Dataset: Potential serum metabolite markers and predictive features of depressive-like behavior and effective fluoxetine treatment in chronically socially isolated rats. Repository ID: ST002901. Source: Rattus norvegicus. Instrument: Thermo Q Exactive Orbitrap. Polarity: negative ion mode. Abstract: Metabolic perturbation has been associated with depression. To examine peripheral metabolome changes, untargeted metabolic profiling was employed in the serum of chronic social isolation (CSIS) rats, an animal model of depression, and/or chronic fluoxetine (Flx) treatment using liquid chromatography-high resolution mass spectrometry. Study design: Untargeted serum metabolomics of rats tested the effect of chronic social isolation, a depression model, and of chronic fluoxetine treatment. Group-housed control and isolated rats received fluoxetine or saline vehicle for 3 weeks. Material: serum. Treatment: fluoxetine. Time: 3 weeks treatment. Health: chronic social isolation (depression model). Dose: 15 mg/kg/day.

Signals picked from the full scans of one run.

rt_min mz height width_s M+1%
7.46 195.811 1.3e5 20 -
7.46 160.843 1.2e5 20 -
7.46 418.027 1.0e5 13 -
7.46 155.875 1.0e5 27 -
7.46 477.122 8.8e4 13 -
7.46 162.840 8.7e4 20 -
7.46 763.405 7.3e4 13 -
7.46 157.873 6.1e4 27 -
7.46 322.096 6.0e4 30 -
7.46 478.293 5.3e4 13 -
7.46 79.957 4.2e4 17 -
7.46 187.862 3.9e4 13 -
7.46 221.013 3.9e4 26 -
7.46 157.012 3.7e4 30 -
7.46 115.022 3.5e4 27 -
7.46 164.837 3.3e4 17 -
7.46 269.088 2.8e4 30 -
7.46 257.819 2.3e4 13 -
7.46 189.932 2.2e4 33 -
7.46 159.871 2.2e4 10 -
7.46 128.961 1.1e4 26 -
7.52 171.078 5.2e5 17 6
7.52 80.917 4.7e5 10 -
7.52 412.964 2.1e5 17 17
7.52 199.997 2.1e5 17 -
7.52 166.001 2.1e5 13 -
7.52 206.977 2.0e5 13 -
7.52 178.816 1.8e5 13 -
7.52 288.620 1.3e5 17 27
7.52 287.612 1.2e5 13 -
7.52 806.499 1.1e5 10 44
7.52 431.099 1.1e5 10 -
7.52 808.514 1.0e5 20 63
7.52 252.043 9.7e4 13 -
7.52 178.881 9.2e4 33 -
7.52 168.982 7.4e4 17 -
7.52 333.007 6.5e4 13 -
7.52 782.497 5.6e4 13 -
7.52 180.880 5.4e4 13 -
7.52 93.010 4.5e4 26 -
7.52 796.514 3.4e4 13 -
7.52 127.089 2.9e4 17 -
7.52 124.009 2.9e4 20 -
7.52 464.278 2.6e4 17 -
7.52 144.961 1.9e4 23 -
7.52 399.188 1.7e4 23 -
7.52 187.098 1.5e4 17 -
7.52 175.073 1.5e4 43 -
7.52 232.932 1.4e4 43 -
7.52 193.036 1.2e4 30 -
7.57 241.758 1.5e5 10 -
7.57 206.790 1.1e5 10 -
7.57 786.530 9.6e4 16 -
7.57 419.135 7.1e4 17 -
7.57 199.824 5.3e4 30 -
7.57 192.929 1.8e4 23 -
7.57 305.081 1.5e4 23 -
7.63 333.653 4.1e5 10 -
7.63 250.739 3.8e5 20 -
7.63 294.065 2.9e5 13 -
7.63 327.659 2.5e5 10 -
7.63 252.737 2.4e5 20 -
7.63 260.980 2.0e5 23 -
7.63 248.741 1.7e5 20 -
7.63 201.822 8.5e4 30 -
7.63 162.042 7.3e4 23 -
7.63 335.650 7.1e4 13 -
7.63 206.987 7.0e4 13 -
7.63 435.252 6.9e4 20 -
7.63 788.545 5.8e4 13 38
7.63 246.110 5.4e4 17 -
7.63 254.734 4.6e4 16 -
7.63 481.236 2.5e4 17 -
7.63 126.032 2.2e4 47 -
7.63 280.049 1.9e4 20 -
7.63 198.962 1.8e4 16 -
7.63 309.111 1.7e4 16 -
7.68 379.601 4.0e5 13 -
7.68 220.767 3.5e5 23 -
7.68 433.236 3.1e5 26 28
7.68 539.159 2.4e5 13 -
7.68 537.162 2.4e5 13 -
7.68 258.982 2.3e5 23 -
7.68 304.680 1.8e5 20 -
7.68 302.682 1.3e5 16 -
7.68 306.678 1.2e5 16 -
7.68 186.944 1.0e5 16 -
7.68 345.019 9.3e4 16 -
7.68 347.017 9.1e4 16 -
7.68 409.236 9.1e4 23 15
7.68 265.093 8.9e4 20 -
7.68 390.023 7.7e4 16 -
7.68 277.758 7.5e4 16 -
7.68 161.010 7.4e4 23 -
7.68 392.021 7.2e4 20 -
7.68 697.356 6.9e4 10 -
7.68 308.676 6.0e4 16 -
7.68 267.850 5.9e4 16 -
7.68 265.852 5.3e4 16 -
7.68 148.905 4.9e4 13 -
7.68 279.756 4.0e4 16 -
7.68 253.002 3.6e4 13 -
7.68 374.064 2.9e4 26 -
7.68 69.009 1.9e4 199 -
7.73 371.609 5.0e5 16 -
7.73 126.924 4.0e5 13 -
7.73 124.926 3.5e5 13 -
7.73 300.683 1.7e5 16 -
7.73 226.761 1.4e5 23 -
7.73 513.162 1.4e5 13 -
7.73 515.160 1.3e5 13 -
7.73 184.946 9.1e4 20 -
7.73 301.683 7.4e4 20 -
7.73 305.679 5.3e4 16 -
7.73 228.972 4.8e4 20 -
7.73 146.907 4.4e4 13 -
7.73 118.006 2.1e4 83 -
7.79 369.083 1.7e5 13 -
7.79 180.843 1.5e5 16 -
7.79 178.845 1.5e5 16 -
7.79 272.998 1.4e5 13 -
7.79 89.047 1.3e5 50 -
7.79 288.975 1.3e5 23 -
7.79 286.977 1.2e5 23 -
7.79 303.681 1.1e5 16 -
7.79 274.996 8.8e4 16 -
7.79 434.022 3.9e4 17 -
7.79 204.052 2.3e4 13 -
7.79 206.067 2.3e4 13 -
7.84 287.008 3.2e5 13 -
7.84 365.135 1.6e5 13 -
7.84 178.019 1.2e5 13 -
7.84 207.995 8.4e4 20 -
7.84 231.063 7.7e4 13 -
7.84 341.088 7.7e4 10 -
7.84 89.007 3.1e4 23 -
7.84 203.820 2.8e4 26 -
7.84 173.010 2.1e4 17 -
7.84 473.230 2.0e4 17 -
7.84 115.922 1.7e4 23 -
7.90 129.057 3.1e5 33 -
7.90 170.998 2.9e5 10 -
7.90 187.039 1.9e5 13 -
7.90 176.818 1.5e5 13 -
7.90 308.078 1.2e5 17 -
7.90 180.814 1.1e5 13 -
7.90 241.093 8.5e4 23 -
7.90 243.968 6.9e4 20 -
7.90 257.078 6.1e4 13 -
7.90 84.991 3.1e4 30 -
7.90 113.001 2.7e4 139 -
7.90 236.057 2.7e4 30 -
7.90 94.005 1.7e4 20 -
7.96 526.294 2.7e5 13 -
7.96 528.309 2.7e5 17 -
7.96 178.816 2.3e5 13 -
7.96 262.129 2.0e5 17 -
7.96 506.325 1.5e5 20 -
7.96 125.992 1.5e5 17 -
7.96 144.104 1.4e5 17 -
7.96 89.003 1.3e5 86 -
7.96 188.093 1.2e5 17 -
7.96 333.050 1.1e5 13 -
7.96 94.982 9.9e4 17 -
7.96 305.055 9.6e4 13 -
7.96 89.047 7.6e4 23 -
7.96 121.031 7.1e4 30 -
7.96 145.052 6.4e4 106 -
7.96 162.983 6.0e4 70 -
7.96 265.919 5.2e4 10 -
7.96 162.895 5.1e4 30 -
7.96 366.123 4.4e4 17 -
7.96 183.005 3.5e4 20 -
7.96 89.040 2.9e4 57 -
7.96 153.999 2.7e4 13 -
7.96 134.896 2.7e4 20 -
8.01 466.294 4.8e5 13 26
8.01 239.078 3.5e5 10 -
8.01 86.000 3.1e5 40 -
8.01 106.982 2.8e5 17 -
8.01 116.908 2.8e5 27 -
8.01 75.009 2.7e5 116 -
8.01 255.080 2.7e5 13 -
8.01 194.997 2.3e5 17 -
8.01 134.866 2.0e5 17 -
8.01 504.309 2.0e5 17 -
8.01 178.881 1.7e5 17 -
8.01 274.003 1.7e5 13 -
8.01 250.039 1.6e5 13 -
8.01 155.875 1.6e5 20 -
8.01 494.325 1.3e5 10 -
8.01 131.073 1.3e5 153 -
8.01 230.997 1.2e5 20 -
8.01 73.971 1.1e5 70 -
8.01 136.864 1.0e5 17 -
8.01 122.977 7.2e4 17 -
8.01 157.873 7.0e4 20 -
8.01 138.032 5.8e4 20 -
8.01 160.898 5.5e4 26 -
8.01 93.010 5.4e4 24 -
8.01 508.341 5.3e4 30 -
8.01 313.092 4.9e4 13 -
8.01 161.023 4.8e4 166 -
8.01 140.036 3.9e4 26 -
8.01 134.001 3.7e4 43 -
8.01 182.047 3.6e4 20 -
8.01 115.022 3.3e4 17 -
8.01 238.039 3.2e4 17 -
8.01 142.052 2.8e4 20 -
8.01 122.001 2.7e4 63 -
8.01 194.083 2.6e4 23 -
8.01 118.017 2.6e4 44 -
8.01 110.026 2.6e4 33 -
8.01 134.019 2.5e4 30 -
8.01 82.030 2.4e4 60 -
8.01 128.961 2.3e4 20 -
8.01 338.089 2.3e4 27 -
8.01 126.021 2.2e4 30 -
8.01 165.031 2.1e4 53 -
8.01 149.025 1.6e4 34 -
8.07 132.869 3.5e5 20 -
8.07 595.289 3.0e5 13 -
8.07 450.263 2.7e5 13 -
8.07 585.304 2.6e5 17 -
8.07 231.932 2.5e5 23 -
8.07 258.056 2.3e5 10 -
8.07 310.114 2.0e5 13 -
8.07 220.083 1.9e5 13 -
8.07 101.025 1.7e5 27 -
8.07 160.041 1.2e5 17 -
8.07 242.052 1.0e5 17 -
8.07 304.013 5.7e4 17 -
8.07 187.943 4.6e4 23 -
8.07 100.005 2.6e4 13 -
8.07 185.119 1.9e4 34 -
8.07 229.952 1.9e4 17 -
8.07 311.169 1.8e4 20 -
8.07 232.932 1.6e4 27 -
8.12 265.093 2.5e5 20 -
8.12 197.809 9.4e4 17 -
8.12 195.811 7.0e4 17 -
8.12 167.003 6.2e4 17 -
8.18 171.115 3.3e5 10 -
8.18 635.283 7.8e4 14 -
8.18 204.031 2.9e4 17 -
8.18 192.929 2.4e4 40 -
8.18 189.932 1.8e4 40 -
8.18 361.150 1.5e4 24 -
8.18 61.989 1.2e4 20 -
8.24 852.576 5.0e5 14 50
8.24 146.940 8.8e4 34 -
8.24 195.052 8.4e4 14 -
8.24 89.034 5.2e4 14 -
8.24 102.950 2.4e4 24 -
8.24 125.930 1.1e4 14 -
8.29 870.586 2.9e5 10 40
8.29 190.929 2.1e5 47 -
8.29 866.555 1.3e5 14 44
8.29 868.571 8.7e4 14 50
8.29 812.581 8.4e4 14 47
8.29 144.960 2.4e4 27 -
8.29 235.926 1.7e4 27 -
8.29 188.934 1.5e4 14 -
8.29 132.014 1.2e4 17 -
8.35 75.009 2.4e5 20 -
8.35 816.576 2.1e5 10 48
8.35 800.545 1.6e5 10 44
8.41 101.025 3.8e5 20 -
8.41 842.556 3.5e5 20 53
8.41 310.002 1.8e5 13 -
8.41 776.545 1.7e5 13 -
8.41 788.545 1.6e5 13 -
8.41 774.529 1.2e5 13 42
8.41 790.558 7.4e4 10 -
8.41 792.532 7.3e4 17 -
8.41 60.476 6.8e4 13 -
8.41 324.073 5.4e4 20 -
8.41 310.096 4.3e4 17 -
8.46 846.587 5.2e5 13 49
8.46 238.130 4.2e5 13 -
8.46 238.039 3.6e5 13 -
8.46 233.078 2.8e5 10 11
8.46 522.284 2.6e5 13 31
8.46 844.571 2.6e5 13 46
8.46 524.299 2.3e5 20 29
8.46 255.072 2.0e5 13 -
8.46 184.075 1.8e5 13 -
8.46 790.597 1.6e5 13 54
8.46 816.540 1.1e5 13 42
8.46 882.550 1.1e5 16 -
8.46 792.575 4.1e4 13 -
8.46 494.252 3.6e4 16 -
8.46 840.538 2.0e4 17 -
8.52 858.550 2.6e5 16 48
8.52 764.581 1.8e5 13 51
8.52 313.056 1.5e5 16 -
8.52 299.098 1.3e5 16 -
8.52 886.581 1.2e5 13 51
8.52 111.021 1.1e5 10 -
8.52 862.581 7.6e4 20 -
8.52 382.100 2.6e4 16 -
8.57 285.082 3.4e5 13 -
8.57 132.869 2.6e5 10 -
8.57 239.077 2.0e5 13 -
8.57 144.104 1.6e5 13 -
8.57 275.054 1.5e5 13 -
8.57 188.094 1.5e5 10 -
8.57 134.867 1.5e5 10 -
8.57 131.036 1.3e5 43 -
8.57 335.073 1.2e5 13 -
8.57 874.545 1.2e5 16 54
8.57 144.031 1.1e5 26 -
8.57 178.881 1.1e5 16 -
8.57 306.999 1.1e5 20 -
8.57 560.263 9.8e4 20 46
8.57 342.957 9.4e4 20 -
8.57 308.996 7.8e4 16 -
8.57 834.549 7.4e4 10 -
8.57 267.072 4.6e4 36 -
8.57 89.014 4.5e4 29 -
8.57 180.880 3.7e4 20 -
8.57 162.050 3.2e4 39 -
8.57 125.026 2.6e4 39 -
8.57 187.098 2.4e4 46 -
8.62 71.014 4.9e5 30 -
8.62 329.092 4.9e5 13 -
8.62 242.052 4.4e5 13 11
8.62 195.011 4.3e5 10 -
8.62 75.009 3.0e5 20 -
8.62 231.932 2.7e5 23 -
8.62 245.043 2.6e5 13 -
8.62 131.092 2.4e5 13 -
8.62 310.151 2.3e5 13 -
8.62 137.106 2.2e5 10 -
8.62 117.021 2.2e5 23 -
8.62 116.930 1.7e5 20 -
8.62 220.083 1.6e5 20 -
8.62 190.052 1.6e5 20 -
8.62 144.047 1.4e5 13 -
8.62 272.063 1.3e5 23 -
8.62 317.021 1.2e5 13 -
8.62 182.997 7.2e4 20 -
8.62 80.917 6.6e4 13 -
8.62 152.987 6.5e4 16 -
8.62 89.034 6.2e4 126 -
8.62 120.902 6.0e4 46 -
8.62 205.036 5.4e4 16 -
8.62 247.040 5.4e4 33 -
8.62 160.898 4.4e4 26 -
8.62 200.039 4.1e4 16 -
8.62 232.932 3.8e4 16 -
8.62 131.047 3.7e4 36 -
8.62 240.979 3.7e4 20 -
8.62 120.040 3.4e4 36 -
8.62 114.021 2.9e4 33 -
8.62 191.020 2.7e4 16 -
8.62 103.005 2.5e4 16 -
8.62 173.083 2.4e4 60 -
8.62 265.148 2.3e4 23 -
8.62 221.067 2.2e4 16 -
8.62 126.021 2.1e4 16 -
8.62 330.112 1.7e4 16 -
8.62 172.099 1.5e4 26 -
8.68 230.997 1.4e5 23 -
8.68 278.107 9.1e4 10 -
8.68 116.036 8.7e4 13 -
8.68 96.010 6.5e4 23 -
8.68 191.057 4.6e4 39 -
8.68 165.041 2.7e4 20 -
8.68 116.073 2.4e4 30 -
8.68 77.015 2.4e4 29 -
8.68 175.062 2.3e4 23 -
8.68 82.946 1.9e4 23 -
8.73 135.031 2.8e5 20 -
8.73 86.000 2.3e5 23 -
8.73 774.841 1.5e5 10 -
8.73 851.629 1.5e5 13 -
8.73 66.010 9.7e4 23 -
8.73 315.093 8.1e4 20 -
8.73 293.049 7.4e4 20 -
8.73 163.062 6.0e4 26 -
8.73 133.052 5.9e4 26 -
8.73 161.010 5.8e4 30 -
8.73 187.943 4.9e4 26 -
8.73 171.948 4.8e4 29 -
8.73 193.072 3.2e4 16 -
8.73 120.014 2.5e4 29 -
8.73 227.140 2.4e4 16 -
8.73 127.041 2.3e4 33 -
8.73 165.020 2.0e4 26 -
8.73 194.083 1.8e4 23 -
8.79 186.023 3.1e4 20 -
8.79 112.017 3.0e4 23 -
8.84 857.676 5.1e5 13 56
8.84 276.017 4.6e5 10 -
8.84 855.660 3.5e5 17 46
8.84 137.106 2.2e5 13 -
8.84 829.644 1.7e5 13 -
8.84 293.176 1.2e5 49 -
8.84 831.660 1.2e5 16 43
